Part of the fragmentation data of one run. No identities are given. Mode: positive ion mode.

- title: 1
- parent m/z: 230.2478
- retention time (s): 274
|m/z (Th)|Intensity|
|:---|:---|
|106.0380|6|
|146.0606|7|
|149.0564|5|
|168.9423|5|
|173.8899|7|
|207.0870|6|
|209.0917|6|
|212.2473|5|
|213.2433|4|
|230.2457|100|
//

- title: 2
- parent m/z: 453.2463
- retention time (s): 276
|m/z (Th)|Intensity|
|:---|:---|
|105.0692|6|
|121.0990|5|
|140.0675|6|
|150.1011|7|
|187.1113|5|
|265.1469|7|
|351.2016|6|
|411.0898|6|
|415.2934|7|
|419.2746|8|
|451.0468|6|
|451.2214|6|
|451.2658|12|
|453.2444|100|
//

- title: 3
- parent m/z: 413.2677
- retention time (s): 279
|m/z (Th)|Intensity|
|:---|:---|
|115.9594|5|
|119.0371|7|
|161.0647|6|
|210.8975|5|
|228.1225|7|
|249.0452|7|
|253.1066|5|
|259.1470|5|
|281.2752|6|
|298.0368|5|
|410.2546|7|
|411.2217|13|
|411.2817|8|
|413.2639|100|
//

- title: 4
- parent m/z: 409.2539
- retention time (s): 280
|m/z (Th)|Intensity|
|:---|:---|
|151.0744|10|
|207.1273|9|
|211.1384|13|
|253.3006|9|
|288.9153|9|
|297.9982|10|
|310.0305|9|
|357.2487|11|
|369.1947|9|
|370.0353|10|
|391.2116|11|
|402.1468|9|
|407.2235|10|
|409.2529|100|
//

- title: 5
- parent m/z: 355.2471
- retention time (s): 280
|m/z (Th)|Intensity|
|:---|:---|
|95.0844|7|
|125.0967|8|
|161.1305|13|
|173.1244|7|
|192.0907|9|
|223.1307|7|
|318.0870|9|
|318.2037|10|
|320.2237|8|
|335.2655|8|
|337.2180|11|
|353.2178|41|
|353.2722|11|
|355.2473|100|
//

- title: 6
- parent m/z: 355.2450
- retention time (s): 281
|m/z (Th)|Intensity|
|:---|:---|
|106.0385|6|
|127.0783|6|
|169.1071|6|
|175.0639|5|
|177.0881|5|
|191.1424|5|
|297.1111|6|
|307.9100|5|
|331.1478|6|
|348.1129|5|
|353.1958|16|
|353.2277|11|
|353.2652|7|
|355.2425|100|
//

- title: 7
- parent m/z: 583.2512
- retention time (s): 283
|m/z (Th)|Intensity|
|:---|:---|
|227.1268|6|
|269.1336|10|
|305.1748|6|
|335.2174|6|
|336.9791|6|
|337.0626|7|
|337.1052|100|
|338.1046|20|
|338.2326|7|
|413.1597|7|
|516.1702|6|
|581.3026|11|
|581.3369|11|
|581.3784|7|
//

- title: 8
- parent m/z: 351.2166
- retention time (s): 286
|m/z (Th)|Intensity|
|:---|:---|
|81.0717|44|
|82.9365|39|
|111.0808|41|
|133.0847|36|
|173.0461|37|
|221.1107|41|
|233.0849|36|
|242.0565|59|
|291.1852|37|
|300.8746|66|
|319.0826|43|
|331.1756|46|
|349.1837|39|
|349.2090|100|
//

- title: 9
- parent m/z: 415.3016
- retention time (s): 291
|m/z (Th)|Intensity|
|:---|:---|
|105.0265|10|
|123.0930|11|
|149.0597|12|
|173.1200|11|
|195.0163|11|
|201.1631|11|
|259.1326|11|
|261.1183|11|
|269.1920|11|
|355.1309|12|
|357.2756|12|
|360.2521|11|
|404.6718|12|
|415.3049|100|
//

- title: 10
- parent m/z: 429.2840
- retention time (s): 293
|m/z (Th)|Intensity|
|:---|:---|
|86.9311|11|
|123.1166|13|
|196.1307|8|
|217.0813|8|
|224.0439|11|
|235.1758|14|
|239.1337|14|
|241.1051|9|
|259.0779|8|
|279.2369|8|
|298.1163|13|
|369.1904|8|
|384.0033|8|
|429.2787|100|
//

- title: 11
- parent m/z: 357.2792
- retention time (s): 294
|m/z (Th)|Intensity|
|:---|:---|
|97.1017|10|
|109.0997|20|
|119.0841|15|
|121.0648|11|
|163.0723|22|
|193.9490|13|
|215.1802|16|
|223.1360|15|
|272.1671|10|
|323.2143|10|
|339.2026|12|
|339.2754|10|
|355.1911|18|
|357.2755|100|
//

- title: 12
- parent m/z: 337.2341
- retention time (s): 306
|m/z (Th)|Intensity|
|:---|:---|
|335.2177|72|
|337.2324|100|
//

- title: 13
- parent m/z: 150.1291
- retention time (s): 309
|m/z (Th)|Intensity|
|:---|:---|
|93.0658|1|
|105.0359|5|
|105.0769|1|
|115.9387|1|
|124.9901|1|
|134.0942|2|
|135.1028|17|
|150.1277|100|
//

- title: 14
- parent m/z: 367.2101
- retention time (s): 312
|m/z (Th)|Intensity|
|:---|:---|
|180.0658|3|
|192.0754|3|
|193.1259|2|
|197.0087|3|
|349.2310|2|
|349.2516|3|
|351.3057|2|
|353.2549|2|
|359.1469|3|
|365.0330|5|
|365.1356|100|
|365.1990|4|
|365.2426|7|
|367.2104|34|
//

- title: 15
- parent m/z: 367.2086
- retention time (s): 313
|m/z (Th)|Intensity|
|:---|:---|
|131.0757|2|
|135.1161|2|
|211.0937|2|
|236.9835|1|
|243.0999|2|
|249.1432|2|
|278.7410|1|
|286.8860|2|
|313.1251|2|
|349.1698|2|
|365.1363|100|
|365.1929|11|
|365.2221|8|
|367.2080|19|
//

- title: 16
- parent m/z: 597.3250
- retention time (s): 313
|m/z (Th)|Intensity|
|:---|:---|
|117.0948|8|
|133.0975|10|
|155.1068|8|
|279.2301|8|
|295.2223|8|
|337.1079|12|
|338.1021|9|
|407.2051|10|
|573.2695|10|
|574.6336|9|
|579.3235|8|
|593.8893|11|
|595.3395|21|
|597.3243|100|
//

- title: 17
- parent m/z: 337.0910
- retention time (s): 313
|m/z (Th)|Intensity|
|:---|:---|
|125.0928|3|
|199.1198|4|
|209.1105|3|
|215.0182|3|
|216.1303|3|
|227.0723|3|
|248.2359|3|
|256.7292|3|
|257.0159|3|
|262.1864|3|
|318.1784|5|
|319.1891|3|
|322.3846|3|
|335.2201|100|
//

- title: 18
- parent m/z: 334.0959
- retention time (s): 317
|m/z (Th)|Intensity|
|:---|:---|
|105.0331|10|
|149.0591|100|
|150.0625|12|
|151.0640|1|
|179.0002|1|
|197.0113|2|
|215.0215|4|
|285.0629|1|
|334.0959|24|
//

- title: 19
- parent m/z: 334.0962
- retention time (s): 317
|m/z (Th)|Intensity|
|:---|:---|
|105.0329|10|
|149.0591|100|
|150.0624|14|
|151.0650|1|
|179.0004|1|
|197.0106|2|
|215.0214|4|
|334.0962|17|
//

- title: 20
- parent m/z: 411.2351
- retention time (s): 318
|m/z (Th)|Intensity|
|:---|:---|
|81.0752|6|
|99.0843|7|
|105.0334|10|
|147.0797|6|
|149.0589|19|
|159.1128|6|
|188.0063|6|
|201.1525|7|
|282.0620|6|
|283.0203|6|
|335.1017|6|
|339.2601|6|
|409.2498|6|
|411.2368|100|
//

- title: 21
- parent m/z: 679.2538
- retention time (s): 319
|m/z (Th)|Intensity|
|:---|:---|
|337.1033|47|
|338.1096|11|
|339.1098|2|
|361.2321|12|
|362.2399|4|
|365.1359|100|
|365.2315|6|
|366.1041|4|
|366.1394|19|
|367.1408|2|
|367.2099|2|
|603.3785|2|
|677.3873|2|
|677.4478|7|
//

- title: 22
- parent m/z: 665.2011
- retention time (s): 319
|m/z (Th)|Intensity|
|:---|:---|
|149.0590|9|
|337.1056|100|
|337.1970|6|
|338.1027|15|
|339.2517|7|
|351.0798|6|
|351.1214|12|
|351.2145|8|
|352.0869|6|
|352.1314|6|
|353.0780|17|
|355.2143|8|
|373.2234|42|
|374.2291|6|
//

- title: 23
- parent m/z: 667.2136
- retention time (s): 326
|m/z (Th)|Intensity|
|:---|:---|
|233.0769|6|
|337.1045|100|
|337.2341|12|
|338.1077|18|
|338.2377|2|
|339.1108|3|
|339.2509|12|
|353.0775|3|
|353.1060|9|
|355.2143|3|
|373.2259|12|
|374.2327|3|
|391.2360|2|
|665.3501|3|
//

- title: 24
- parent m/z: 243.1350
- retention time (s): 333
|m/z (Th)|Intensity|
|:---|:---|
|85.0972|8|
|95.0455|7|
|128.1115|9|
|149.0121|7|
|205.0536|5|
|227.0656|5|
|235.0744|5|
|243.1369|100|
//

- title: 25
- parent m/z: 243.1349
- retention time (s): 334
|m/z (Th)|Intensity|
|:---|:---|
|95.0765|3|
|99.0811|4|
|126.1295|4|
|129.0291|4|
|145.0078|5|
|160.9085|5|
|172.9487|4|
|173.9909|3|
|207.1446|4|
|243.1358|100|
//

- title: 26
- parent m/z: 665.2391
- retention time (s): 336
|m/z (Th)|Intensity|
|:---|:---|
|123.1143|3|
|167.1092|3|
|185.0465|4|
|198.1929|3|
|325.2027|3|
|329.1602|3|
|337.1058|65|
|337.2390|8|
|338.1081|15|
|351.1204|100|
|352.1198|16|
|371.2057|4|
|484.3084|3|
|663.4228|6|
//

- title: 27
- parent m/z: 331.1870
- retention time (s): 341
|m/z (Th)|Intensity|
|:---|:---|
|81.0711|14|
|122.1029|11|
|126.9817|13|
|142.9469|11|
|149.0608|100|
|153.0075|12|
|211.1391|12|
|230.0485|10|
|237.2193|12|
|239.2330|14|
|288.1918|12|
|289.1534|12|
|313.2397|12|
|320.2112|15|
//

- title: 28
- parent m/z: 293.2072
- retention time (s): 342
|m/z (Th)|Intensity|
|:---|:---|
|113.0878|59|
|123.1052|70|
|127.1082|52|
|141.0706|72|
|145.0986|72|
|153.1030|57|
|165.1210|54|
|173.0503|87|
|181.0807|93|
|197.0075|100|
|197.1180|70|
|257.1847|85|
|266.2335|59|
|277.2145|74|
//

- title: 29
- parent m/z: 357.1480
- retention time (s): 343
|m/z (Th)|Intensity|
|:---|:---|
|81.0335|6|
|81.0694|6|
|90.9798|6|
|142.9496|7|
|145.1019|11|
|153.1170|6|
|162.9978|6|
|183.1155|7|
|222.7556|10|
|227.0858|6|
|239.1317|6|
|316.0383|9|
|355.2811|12|
|357.1461|100|
//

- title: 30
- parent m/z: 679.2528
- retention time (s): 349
|m/z (Th)|Intensity|
|:---|:---|
|296.2149|1|
|302.9054|1|
|337.1044|100|
|338.1074|22|
|339.1058|2|
|365.1346|71|
|366.0479|1|
|366.1383|14|
|367.1479|2|
|659.4293|1|
|676.4593|1|
|677.4316|2|
//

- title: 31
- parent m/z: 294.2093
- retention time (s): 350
|m/z (Th)|Intensity|
|:---|:---|
|91.0509|23|
|93.0732|30|
|95.0851|26|
|149.0255|44|
|155.0712|23|
|160.9881|27|
|177.1284|23|
|183.0830|34|
|185.0885|30|
|193.1189|31|
|237.0634|31|
|249.1417|21|
|277.2188|100|
|282.1490|30|
//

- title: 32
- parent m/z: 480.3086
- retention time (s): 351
|m/z (Th)|Intensity|
|:---|:---|
|89.0582|10|
|207.9829|9|
|216.0621|17|
|308.3019|15|
|338.1219|11|
|339.2858|100|
|340.2848|28|
|393.2095|10|
|419.2577|19|
|461.3033|11|
|462.2891|18|
|470.7549|9|
|477.2962|15|
|480.3120|95|
//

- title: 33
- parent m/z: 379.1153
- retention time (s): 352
|m/z (Th)|Intensity|
|:---|:---|
|91.0547|10|
|105.0336|41|
|135.0766|9|
|137.0946|9|
|137.8503|11|
|163.0770|93|
|164.0791|22|
|229.1546|9|
|267.0909|9|
|317.2475|11|
|336.1666|10|
|377.2157|15|
|377.2494|8|
|379.1195|100|
//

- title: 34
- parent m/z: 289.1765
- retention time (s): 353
|m/z (Th)|Intensity|
|:---|:---|
|107.0741|6|
|116.0605|5|
|160.2097|11|
|165.0220|9|
|207.1758|9|
|231.2140|9|
|253.1379|7|
|263.1976|6|
|269.1384|12|
|271.1511|7|
|289.1773|100|
//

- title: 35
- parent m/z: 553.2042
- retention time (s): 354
|m/z (Th)|Intensity|
|:---|:---|
|149.0592|100|
|150.0617|9|
|179.1396|4|
|193.0849|25|
|242.2894|11|
|250.0424|5|
|291.1194|4|
|341.1023|8|
|450.2130|4|
|517.3799|5|
|550.3325|4|
|551.2513|4|
|551.3235|5|
|553.1983|54|
//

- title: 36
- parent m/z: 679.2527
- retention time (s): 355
|m/z (Th)|Intensity|
|:---|:---|
|335.2162|8|
|336.2253|2|
|337.0403|2|
|337.1044|55|
|337.2113|2|
|338.1086|11|
|338.2075|1|
|339.1094|2|
|339.1949|1|
|343.2223|1|
|355.2141|1|
|365.1348|100|
|366.1400|23|
|367.1433|4|
//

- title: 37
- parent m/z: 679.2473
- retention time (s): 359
|m/z (Th)|Intensity|
|:---|:---|
|163.0773|1|
|335.2198|3|
|337.1046|27|
|338.1060|5|
|339.1898|2|
|365.1354|100|
|366.1392|18|
|367.1415|4|
|371.1656|1|
|677.4303|2|
//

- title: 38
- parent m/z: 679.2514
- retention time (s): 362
|m/z (Th)|Intensity|
|:---|:---|
|337.1043|32|
|337.2024|1|
|338.1069|7|
|365.1352|100|
|366.1400|20|
|367.1414|2|
|677.4395|2|
//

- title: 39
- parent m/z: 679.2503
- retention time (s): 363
|m/z (Th)|Intensity|
|:---|:---|
|243.1005|2|
|337.1046|35|
|338.1090|8|
|343.2245|1|
|365.1355|100|
|366.1388|20|
|367.1428|3|
|654.0460|1|
|677.4486|3|
//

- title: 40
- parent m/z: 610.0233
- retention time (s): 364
|m/z (Th)|Intensity|
|:---|:---|
|85.1020|9|
|89.0579|22|
|121.0665|14|
|133.0856|14|
|199.0974|11|
|210.1197|13|
|221.1401|10|
|365.1349|11|
|451.2327|13|
|603.0433|9|
|607.3737|8|
|608.0258|17|
|608.3682|28|
|610.0250|100|
//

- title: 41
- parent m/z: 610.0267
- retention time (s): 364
|m/z (Th)|Intensity|
|:---|:---|
|89.0584|10|
|177.1121|12|
|254.1464|6|
|267.1526|6|
|317.2097|15|
|407.1960|8|
|451.2195|7|
|601.6998|6|
|603.3712|8|
|606.4274|18|
|607.3856|9|
|608.3722|23|
|608.4146|6|
|610.0216|100|
//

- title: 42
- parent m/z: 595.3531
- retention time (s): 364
|m/z (Th)|Intensity|
|:---|:---|
|85.1000|9|
|89.0584|11|
|121.0670|7|
|133.0860|19|
|144.0750|8|
|166.0913|8|
|177.1113|7|
|188.1003|8|
|331.1754|7|
|451.2290|11|
|495.2462|6|
|593.3398|10|
|593.7000|14|
|595.3516|100|
//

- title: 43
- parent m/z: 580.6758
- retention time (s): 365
|m/z (Th)|Intensity|
|:---|:---|
|85.1010|8|
|89.0611|5|
|133.0845|19|
|144.0746|5|
|166.0910|11|
|177.1132|7|
|188.0994|7|
|210.1201|6|
|242.2829|5|
|407.2053|6|
|577.3870|5|
|578.3675|7|
|579.0259|13|
|580.6756|100|
//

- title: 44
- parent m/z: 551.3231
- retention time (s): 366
|m/z (Th)|Intensity|
|:---|:---|
|85.1019|10|
|89.0579|9|
|133.0844|6|
|166.0897|7|
|177.1117|7|
|184.0714|4|
|210.1158|7|
|311.1961|5|
|407.2070|5|
|451.2403|6|
|507.2812|5|
|549.3318|7|
|549.6688|9|
|551.3237|100|
//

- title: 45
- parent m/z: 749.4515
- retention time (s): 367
|m/z (Th)|Intensity|
|:---|:---|
|87.0436|3|
|89.0581|5|
|133.0868|7|
|146.0939|2|
|177.1126|3|
|199.1230|3|
|291.2332|2|
|371.1644|5|
|738.4567|3|
|738.9702|2|
|746.9724|42|
|747.3947|3|
|747.4753|41|
|749.4489|100|
//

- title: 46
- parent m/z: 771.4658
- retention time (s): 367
|m/z (Th)|Intensity|
|:---|:---|
|89.0602|7|
|133.0685|3|
|133.0887|5|
|165.0876|3|
|166.0910|5|
|177.1138|8|
|199.1262|4|
|247.2055|6|
|265.1658|4|
|451.2274|3|
|728.4102|4|
|768.9879|33|
|769.4862|36|
|771.4656|100|
//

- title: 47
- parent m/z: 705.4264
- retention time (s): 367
|m/z (Th)|Intensity|
|:---|:---|
|89.0591|6|
|133.0849|7|
|177.1129|4|
|199.1232|3|
|291.2327|4|
|359.2959|3|
|365.1340|19|
|366.1330|5|
|694.4297|5|
|694.9321|3|
|702.9441|25|
|703.3768|2|
|703.4483|21|
|705.4230|100|
//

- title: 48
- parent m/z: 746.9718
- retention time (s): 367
|m/z (Th)|Intensity|
|:---|:---|
|89.0585|23|
|133.0874|26|
|175.0952|9|
|177.1118|9|
|191.1061|7|
|247.2052|11|
|291.2271|8|
|371.1653|17|
|451.2278|10|
|735.9647|10|
|738.4632|8|
|744.4941|20|
|744.9991|25|
|746.9749|100|
//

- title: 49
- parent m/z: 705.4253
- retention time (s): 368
|m/z (Th)|Intensity|
|:---|:---|
|89.0607|3|
|133.0855|7|
|165.0910|2|
|177.1115|3|
|199.1270|2|
|247.2069|3|
|359.2905|3|
|365.1362|8|
|366.1402|2|
|407.1973|2|
|694.4374|2|
|702.9419|28|
|703.4457|22|
|705.4231|100|
//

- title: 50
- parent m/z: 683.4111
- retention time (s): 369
|m/z (Th)|Intensity|
|:---|:---|
|89.0600|3|
|133.0848|7|
|177.1102|5|
|247.2063|2|
|291.2292|2|
|365.1377|5|
|366.1365|4|
|407.2071|3|
|672.4178|5|
|672.9228|3|
|680.4087|3|
|680.9334|36|
|681.4369|22|
|683.4092|100|
//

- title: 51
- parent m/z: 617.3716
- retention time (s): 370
|m/z (Th)|Intensity|
|:---|:---|
|89.0610|6|
|133.0854|6|
|166.0899|2|
|177.1107|5|
|212.1401|2|
|291.2315|3|
|333.2166|2|
|337.1035|11|
|338.1119|3|
|606.3869|4|
|606.8754|2|
|614.8970|14|
|615.3915|14|
|617.3715|100|
//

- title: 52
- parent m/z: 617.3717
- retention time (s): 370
|m/z (Th)|Intensity|
|:---|:---|
|89.0597|5|
|133.0856|3|
|177.1145|4|
|221.1353|2|
|232.1288|2|
|247.2054|2|
|291.2338|2|
|337.1045|11|
|338.1111|2|
|606.3759|4|
|606.8813|3|
|614.8925|17|
|615.3924|15|
|617.3707|100|
//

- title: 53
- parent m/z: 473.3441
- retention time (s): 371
|m/z (Th)|Intensity|
|:---|:---|
|133.0855|1|
|149.0596|3|
|155.0441|1|
|166.1386|1|
|188.0983|1|
|225.0950|1|
|269.1478|1|
|291.1702|1|
|446.8778|1|
|454.0354|1|
|471.1419|14|
|471.3144|1|
|471.3450|1|
|473.3448|100|
//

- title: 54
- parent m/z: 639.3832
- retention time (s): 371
|m/z (Th)|Intensity|
|:---|:---|
|89.0573|5|
|133.0843|6|
|177.1074|5|
|221.1400|3|
|276.1587|5|
|291.2312|4|
|337.1032|5|
|365.1398|7|
|451.2386|3|
|628.8990|3|
|629.3885|7|
|636.9056|18|
|637.4040|17|
|639.3847|100|
//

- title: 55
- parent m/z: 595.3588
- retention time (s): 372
|m/z (Th)|Intensity|
|:---|:---|
|131.0709|3|
|133.0883|2|
|165.0905|4|
|175.0979|5|
|177.1109|5|
|232.1317|2|
|250.7160|2|
|355.2344|3|
|584.3729|4|
|585.3855|3|
|592.8376|3|
|592.8817|13|
|593.3762|10|
|595.3582|100|
//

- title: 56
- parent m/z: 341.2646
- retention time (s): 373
|m/z (Th)|Intensity|
|:---|:---|
|105.0312|3|
|111.0795|1|
|163.0746|18|
|173.1917|1|
|185.1095|1|
|239.8994|1|
|247.1511|1|
|300.9966|1|
|322.8548|1|
|330.8878|1|
|339.1104|4|
|339.1736|2|
|339.2158|1|
|341.2665|100|
//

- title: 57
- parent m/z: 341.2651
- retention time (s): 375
|m/z (Th)|Intensity|
|:---|:---|
|77.0373|2|
|105.0333|6|
|163.0740|22|
|164.0796|3|
|216.8445|2|
|266.9002|2|
|283.7395|2|
|321.2816|2|
|323.2502|3|
|339.1132|3|
|339.1827|2|
|339.2115|2|
|339.2562|3|
|341.2650|100|
//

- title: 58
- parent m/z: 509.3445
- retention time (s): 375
|m/z (Th)|Intensity|
|:---|:---|
|86.0986|6|
|89.0601|12|
|131.0865|8|
|133.0888|9|
|134.0940|9|
|211.0888|9|
|327.2026|8|
|334.2361|6|
|348.3145|7|
|495.3853|15|
|506.3463|7|
|507.3105|54|
|507.8062|18|
|509.3429|100|
//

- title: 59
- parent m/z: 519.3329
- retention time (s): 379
|m/z (Th)|Intensity|
|:---|:---|
|85.1017|4|
|133.0845|5|
|177.1146|5|
|188.1030|3|
|232.1289|3|
|276.1592|3|
|508.3351|5|
|508.8459|2|
|509.3450|2|
|516.3181|4|
|516.8490|3|
|517.3101|5|
|517.3701|100|
|519.3326|98|
//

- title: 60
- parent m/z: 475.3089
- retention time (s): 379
|m/z (Th)|Intensity|
|:---|:---|
|89.0577|5|
|113.1324|2|
|127.1462|2|
|133.0853|10|
|144.0740|2|
|166.0873|2|
|177.1130|5|
|464.2976|2|
|464.3281|4|
|464.8134|3|
|465.3188|3|
|472.3002|3|
|473.3464|81|
|475.3086|100|
//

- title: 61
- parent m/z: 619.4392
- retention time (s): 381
|m/z (Th)|Intensity|
|:---|:---|
|89.0606|1|
|261.2236|1|
|319.2234|25|
|320.2292|12|
|321.2346|3|
|323.2463|1|
|325.2404|1|
|337.1121|1|
|585.3764|1|
|617.1778|2|
|617.3001|1|
|617.3622|1|
|617.4232|11|
|619.4398|100|
//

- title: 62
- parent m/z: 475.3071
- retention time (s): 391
|m/z (Th)|Intensity|
|:---|:---|
|89.0590|4|
|99.1166|2|
|133.0888|4|
|166.0902|3|
|177.1110|3|
|188.1009|2|
|373.2155|3|
|373.7127|2|
|464.3131|5|
|464.8134|2|
|472.3011|2|
|473.2736|3|
|473.3434|65|
|475.3058|100|
//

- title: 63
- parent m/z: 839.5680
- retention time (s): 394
|m/z (Th)|Intensity|
|:---|:---|
|818.6005|1|
|835.6160|3|
|836.6136|1|
|837.6303|1|
|839.5706|100|
//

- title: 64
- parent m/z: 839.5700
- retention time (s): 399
|m/z (Th)|Intensity|
|:---|:---|
|835.6147|3|
|836.6265|2|
|837.6190|1|
|839.5716|100|
//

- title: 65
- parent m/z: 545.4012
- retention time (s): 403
|m/z (Th)|Intensity|
|:---|:---|
|189.0410|2|
|261.1584|2|
|315.2341|1|
|378.2372|1|
|409.7441|1|
|449.2796|1|
|469.3844|1|
|483.4020|1|
|487.3559|6|
|488.3518|2|
|501.3390|1|
|543.3442|2|
|543.3931|4|
|545.3989|100|
//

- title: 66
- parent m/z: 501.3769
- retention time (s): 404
|m/z (Th)|Intensity|
|:---|:---|
|157.0853|1|
|175.1343|1|
|226.9445|2|
|408.8253|1|
|443.3320|4|
|457.2950|1|
|458.2782|1|
|458.3216|1|
|482.1639|1|
|485.9485|1|
|499.1646|1|
|499.2621|2|
|499.3608|4|
|501.3732|100|
//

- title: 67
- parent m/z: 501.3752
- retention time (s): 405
|m/z (Th)|Intensity|
|:---|:---|
|117.0885|2|
|166.1274|1|
|175.1332|1|
|180.0390|1|
|324.2830|1|
|345.2528|1|
|347.3702|1|
|369.2504|2|
|381.0946|2|
|443.3296|2|
|445.2051|1|
|485.3643|1|
|499.3344|2|
|501.3761|100|
//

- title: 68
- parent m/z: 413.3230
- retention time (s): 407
|m/z (Th)|Intensity|
|:---|:---|
|81.0707|2|
|146.1049|1|
|159.1123|1|
|168.0923|1|
|173.1085|1|
|187.0548|2|
|258.1876|1|
|315.2008|1|
|343.3801|1|
|395.3743|5|
|396.3679|2|
|411.2898|3|
|411.3653|3|
|413.3217|100|
//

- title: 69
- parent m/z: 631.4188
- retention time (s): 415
|m/z (Th)|Intensity|
|:---|:---|
|179.1411|7|
|221.1366|7|
|337.1017|8|
|537.3860|7|
|611.4790|12|
|613.5004|7|
|628.4497|8|
|628.5126|18|
|629.2291|17|
|629.2901|8|
|629.4103|24|
|629.4579|8|
|629.5027|8|
|631.4198|100|
//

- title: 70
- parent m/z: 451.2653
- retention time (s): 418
|m/z (Th)|Intensity|
|:---|:---|
|99.0452|9|
|125.0529|9|
|145.0996|10|
|217.1870|10|
|229.1658|8|
|233.1531|9|
|264.9221|9|
|308.1570|8|
|323.2598|9|
|330.3184|8|
|448.2820|10|
|449.2340|9|
|449.3361|20|
|451.2629|100|
//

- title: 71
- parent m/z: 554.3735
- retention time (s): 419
|m/z (Th)|Intensity|
|:---|:---|
|151.1116|3|
|159.0446|3|
|164.9290|3|
|221.1272|3|
|244.1587|3|
|281.1060|3|
|311.1176|3|
|331.2211|3|
|459.3528|3|
|493.3307|4|
|518.3278|3|
|551.3839|4|
|551.9252|5|
|554.3708|100|
//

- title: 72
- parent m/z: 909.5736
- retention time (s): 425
|m/z (Th)|Intensity|
|:---|:---|
|216.9681|5|
|226.9492|5|
|320.9579|5|
|365.1413|5|
|393.2683|5|
|415.2260|6|
|805.5416|6|
|863.5710|9|
|866.5832|6|
|905.5981|7|
|906.5787|6|
|906.6286|5|
|907.6015|10|
|909.5751|100|
//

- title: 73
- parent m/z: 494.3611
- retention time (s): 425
|m/z (Th)|Intensity|
|:---|:---|
|155.0113|11|
|164.9254|12|
|173.1000|8|
|211.0921|47|
|283.1826|10|
|322.3443|26|
|323.3471|25|
|340.3533|12|
|439.1885|12|
|479.3874|17|
|491.3276|21|
|492.3383|30|
|492.3946|9|
|494.3651|100|
//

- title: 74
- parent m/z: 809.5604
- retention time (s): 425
|m/z (Th)|Intensity|
|:---|:---|
|81.0711|2|
|157.0981|2|
|220.0916|2|
|226.9526|2|
|365.1395|3|
|366.1360|3|
|449.3103|3|
|565.4357|3|
|629.5162|2|
|632.4215|3|
|740.9513|2|
|805.5778|3|
|807.5521|3|
|809.5569|100|
//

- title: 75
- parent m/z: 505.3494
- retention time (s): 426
|m/z (Th)|Intensity|
|:---|:---|
|87.0405|3|
|136.0551|5|
|138.0482|4|
|149.0943|5|
|173.0509|4|
|191.1908|4|
|193.1304|3|
|322.8854|5|
|449.2930|5|
|502.3812|18|
|503.2821|7|
|503.3154|7|
|503.3733|8|
|505.3444|100|
//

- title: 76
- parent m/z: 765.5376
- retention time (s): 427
|m/z (Th)|Intensity|
|:---|:---|
|285.1364|3|
|293.0265|4|
|305.1635|5|
|337.1140|3|
|365.1422|3|
|449.3052|25|
|451.3033|3|
|464.3475|3|
|472.2611|3|
|631.4135|4|
|762.7454|3|
|763.5265|6|
|763.5828|3|
|765.5325|100|
//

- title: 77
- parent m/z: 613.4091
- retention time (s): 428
|m/z (Th)|Intensity|
|:---|:---|
|123.0773|10|
|126.0567|7|
|133.0892|9|
|293.0283|7|
|378.6699|7|
|385.2924|10|
|527.3273|8|
|549.3915|8|
|579.4506|8|
|597.4345|10|
|597.4801|7|
|610.3502|11|
|611.3771|7|
|613.4133|100|
//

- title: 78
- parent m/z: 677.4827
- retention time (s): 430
|m/z (Th)|Intensity|
|:---|:---|
|226.9489|2|
|261.1150|2|
|308.0138|2|
|337.1061|7|
|365.1357|22|
|366.1405|4|
|463.3303|2|
|615.4188|2|
|645.4143|2|
|674.5197|2|
|675.3945|2|
|675.6021|2|
|675.9139|2|
|677.4802|100|
//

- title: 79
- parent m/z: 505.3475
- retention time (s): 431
|m/z (Th)|Intensity|
|:---|:---|
|80.9465|2|
|105.9072|2|
|190.0247|2|
|219.2075|3|
|231.1706|2|
|236.2755|2|
|337.1693|2|
|373.8801|2|
|411.2662|2|
|465.3362|4|
|487.3092|2|
|502.3766|11|
|503.3122|8|
|505.3494|100|
//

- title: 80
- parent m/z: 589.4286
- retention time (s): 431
|m/z (Th)|Intensity|
|:---|:---|
|159.1151|1|
|185.1298|1|
|234.1660|1|
|411.3036|1|
|411.3613|28|
|412.3656|7|
|429.3795|2|
|430.3755|1|
|443.3639|1|
|573.4080|1|
|586.2546|1|
|586.3843|1|
|587.4098|1|
|589.4300|100|
//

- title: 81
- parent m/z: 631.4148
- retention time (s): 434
|m/z (Th)|Intensity|
|:---|:---|
|87.0496|12|
|100.1120|8|
|177.1148|7|
|203.0493|9|
|262.9212|8|
|337.1019|7|
|379.2766|7|
|441.3593|10|
|466.3839|7|
|529.3306|9|
|581.3491|7|
|628.3522|8|
|629.4670|19|
|631.4160|100|
//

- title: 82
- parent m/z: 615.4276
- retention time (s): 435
|m/z (Th)|Intensity|
|:---|:---|
|87.0446|6|
|151.1179|7|
|158.9673|6|
|203.0523|32|
|289.1927|8|
|337.1069|7|
|347.1458|9|
|375.1836|6|
|410.2823|6|
|575.4921|6|
|612.8964|11|
|613.3563|8|
|613.4230|38|
|615.4308|100|
//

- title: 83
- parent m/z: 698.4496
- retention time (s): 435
|m/z (Th)|Intensity|
|:---|:---|
|120.9699|11|
|153.0857|14|
|203.0534|16|
|319.2339|15|
|337.1062|26|
|496.3953|13|
|615.2400|11|
|630.3883|11|
|631.4183|12|
|651.2719|11|
|695.3813|15|
|695.4305|12|
|696.4780|29|
|698.4421|100|
//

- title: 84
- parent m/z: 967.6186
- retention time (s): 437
|m/z (Th)|Intensity|
|:---|:---|
|185.1204|4|
|200.9481|3|
|329.2637|3|
|349.2530|5|
|457.2836|5|
|459.2583|3|
|501.3496|6|
|637.3644|3|
|714.4348|4|
|922.6320|7|
|963.6687|7|
|964.6511|6|
|965.6389|12|
|967.6169|100|
//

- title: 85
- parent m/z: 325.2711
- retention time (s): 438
|m/z (Th)|Intensity|
|:---|:---|
|111.0793|4|
|124.0394|3|
|125.1335|4|
|160.9675|5|
|198.0877|4|
|259.1749|4|
|261.2358|4|
|261.8914|3|
|269.1248|2|
|271.0303|3|
|307.2980|3|
|325.2707|100|
//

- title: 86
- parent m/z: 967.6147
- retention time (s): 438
|m/z (Th)|Intensity|
|:---|:---|
|87.0431|8|
|217.0768|6|
|337.1233|7|
|348.1840|8|
|365.1446|5|
|476.7683|6|
|637.3738|6|
|669.0038|7|
|674.4082|5|
|750.4454|6|
|768.7899|6|
|922.6193|7|
|965.6452|7|
|967.6234|100|
//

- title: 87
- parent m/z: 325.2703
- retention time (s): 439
|m/z (Th)|Intensity|
|:---|:---|
|83.0886|3|
|97.0648|3|
|109.1017|6|
|151.1113|2|
|189.0851|4|
|190.9687|3|
|250.1677|3|
|278.1827|3|
|283.2545|4|
|310.3080|3|
|322.1375|3|
|325.2708|100|
//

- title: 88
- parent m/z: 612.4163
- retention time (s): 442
|m/z (Th)|Intensity|
|:---|:---|
|175.1295|8|
|191.0570|6|
|200.9440|6|
|226.1713|6|
|244.1665|5|
|389.2553|6|
|411.3619|7|
|412.3640|10|
|429.3720|6|
|609.3602|11|
|609.4283|7|
|609.4793|7|
|609.9383|6|
|612.4146|100|
//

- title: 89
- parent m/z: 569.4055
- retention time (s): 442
|m/z (Th)|Intensity|
|:---|:---|
|85.1004|8|
|105.0830|11|
|115.0799|10|
|133.1049|11|
|175.1342|8|
|185.1140|14|
|243.9496|9|
|383.3554|12|
|419.2830|9|
|499.3644|8|
|566.3845|8|
|567.3495|8|
|567.4052|10|
|569.4069|100|
//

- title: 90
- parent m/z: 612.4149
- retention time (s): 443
|m/z (Th)|Intensity|
|:---|:---|
|186.1198|5|
|203.0525|5|
|215.1352|3|
|336.8820|3|
|336.9258|3|
|383.3689|3|
|387.1999|3|
|429.3706|3|
|601.9344|3|
|609.4298|4|
|609.4648|4|
|609.9037|3|
|610.4342|4|
|612.4161|100|
//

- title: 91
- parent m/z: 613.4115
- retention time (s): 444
|m/z (Th)|Intensity|
|:---|:---|
|117.0897|6|
|203.0552|2|
|365.1289|2|
|505.3424|2|
|604.4645|2|
|609.9342|4|
|610.4026|6|
|610.4623|4|
|611.2567|3|
|611.3522|3|
|611.4019|4|
|611.4449|2|
|611.5344|2|
|613.4146|100|
//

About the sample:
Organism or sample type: Homo sapiens
MS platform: maXis
Preparation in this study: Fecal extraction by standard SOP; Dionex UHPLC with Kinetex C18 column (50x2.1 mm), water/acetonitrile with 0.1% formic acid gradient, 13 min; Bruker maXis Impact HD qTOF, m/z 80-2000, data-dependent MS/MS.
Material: feces
Study: Danone fermentation study
